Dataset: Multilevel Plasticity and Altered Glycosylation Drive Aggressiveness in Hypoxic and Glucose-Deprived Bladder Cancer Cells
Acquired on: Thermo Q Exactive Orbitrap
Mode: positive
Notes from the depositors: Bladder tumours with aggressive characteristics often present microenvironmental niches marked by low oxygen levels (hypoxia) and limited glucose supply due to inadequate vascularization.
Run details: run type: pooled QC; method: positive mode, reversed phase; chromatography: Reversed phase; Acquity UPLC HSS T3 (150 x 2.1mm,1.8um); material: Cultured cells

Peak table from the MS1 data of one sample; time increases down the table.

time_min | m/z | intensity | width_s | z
5.62 | 171.035 | 7.0e4 | 10 | -
5.63 | 266.232 | 3.2e5 | 10 | -
5.63 | 115.112 | 3.0e5 | 9 | -
5.63 | 154.939 | 1.6e5 | 45 | -
5.63 | 113.932 | 1.6e5 | 30 | -
5.63 | 255.214 | 1.4e5 | 6 | -
5.63 | 117.091 | 1.2e5 | 14 | -
5.63 | 272.920 | 1.2e5 | 89 | -
5.63 | 287.162 | 1.1e5 | 6 | -
5.63 | 109.011 | 9.9e4 | 177 | -
5.63 | 164.107 | 8.6e4 | 190 | -
5.63 | 112.956 | 8.4e4 | 27 | -
5.63 | 111.010 | 7.9e4 | 30 | -
5.63 | 284.948 | 6.9e4 | 21 | -
5.66 | 104.031 | 2.5e5 | 295 | -
5.66 | 178.123 | 2.2e5 | 482 | -
5.66 | 148.475 | 8.8e4 | 20 | -
5.66 | 117.006 | 8.0e4 | 9 | -
5.66 | 109.085 | 7.8e4 | 11 | -
5.66 | 99.045 | 6.3e4 | 7 | -
5.68 | 136.017 | 2.2e5 | 36 | -
5.68 | 243.922 | 1.4e5 | 226 | -
5.68 | 299.913 | 1.2e5 | 52 | -
5.68 | 241.068 | 1.1e5 | 31 | -
5.68 | 289.927 | 9.1e4 | 22 | -
5.68 | 610.183 | 8.7e4 | 19 | -
5.68 | 164.126 | 6.7e4 | 14 | -
5.70 | 417.846 | 1.4e5 | 66 | -
5.70 | 113.960 | 1.4e5 | 34 | -
5.70 | 84.012 | 1.0e5 | 329 | -
5.70 | 276.897 | 9.1e4 | 29 | -
5.70 | 158.949 | 8.5e4 | 17 | -
5.70 | 281.953 | 8.2e4 | 10 | -
5.70 | 125.981 | 8.1e4 | 27 | -
5.70 | 125.991 | 8.0e4 | 12 | -
5.70 | 80.025 | 7.9e4 | 42 | -
5.70 | 233.967 | 7.7e4 | 38 | -
5.70 | 170.154 | 6.8e4 | 7 | -
5.72 | 115.964 | 1.7e5 | 22 | -
5.72 | 297.926 | 8.9e4 | 13 | -
